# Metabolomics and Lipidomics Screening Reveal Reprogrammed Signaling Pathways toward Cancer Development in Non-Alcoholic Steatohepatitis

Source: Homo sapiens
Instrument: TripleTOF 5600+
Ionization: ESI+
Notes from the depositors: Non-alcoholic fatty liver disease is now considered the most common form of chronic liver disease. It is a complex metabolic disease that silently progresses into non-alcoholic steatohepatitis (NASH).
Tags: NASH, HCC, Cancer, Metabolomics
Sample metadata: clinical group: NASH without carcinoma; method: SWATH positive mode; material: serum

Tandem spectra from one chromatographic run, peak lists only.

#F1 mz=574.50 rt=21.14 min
strong (>30%): 519.4035 537.4153 551.3675 557.3719 559.3944 560.3971 561.4043 569.3074 570.4524 571.3353

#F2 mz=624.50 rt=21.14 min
strong (>30%): 355.0709 603.4121 605.4213 610.1840 613.3315 614.4882 615.4683 617.4126 619.4684 621.4143

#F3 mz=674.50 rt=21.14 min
strong (>30%): 184.0746 650.4518 651.4378 653.4414 654.4415 658.5101 659.5135 661.4080 663.4352 671.4142

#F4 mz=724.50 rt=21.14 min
strong (>30%): 184.0723 702.5319 703.5369
medium (5-30%): 309.2795 701.4260 704.5290 705.4263 706.5375 709.4512 711.4803

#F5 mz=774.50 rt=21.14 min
strong (>30%): 184.0730 758.5711 759.5756 760.5831
medium (5-30%): 185.0771 737.4538 756.5565 761.5931 762.5894 770.5113

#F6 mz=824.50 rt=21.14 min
strong (>30%): 184.0728 804.5480 806.5691 807.5756 808.5843 809.5879 810.6020 820.5297 821.5340 822.5375

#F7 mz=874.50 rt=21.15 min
strong (>30%): 796.5238 850.5724 854.4944 855.5498 856.5587 857.5527 861.6472 870.5382 871.5270 872.5688

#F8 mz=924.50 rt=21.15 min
strong (>30%): 796.5269 902.5223 903.5405 907.5557 908.5933 912.5638 913.5325 914.5248 919.5850 922.6016

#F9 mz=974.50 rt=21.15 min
strong (>30%): 505.3372 507.3588 531.3400 541.2752 953.6273 957.5606 962.6998 965.7065 966.6495 972.6160

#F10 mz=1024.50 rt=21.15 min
strong (>30%): 543.2813 551.2960 567.2945 569.2971 1002.6337 1003.6812 1005.6194 1007.6418 1011.6663 1021.5962

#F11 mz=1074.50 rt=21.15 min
strong (>30%): 796.5285 1051.6644 1053.6188 1055.6956 1057.6543 1059.6583 1065.6948 1067.5623 1069.7219 1070.7031

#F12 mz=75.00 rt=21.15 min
strong (>30%): 59.0488
medium (5-30%): 53.0023 53.0377 60.0534 61.0291 65.0379 69.0455
weak (<5%): 56.0501 60.0798 70.0663
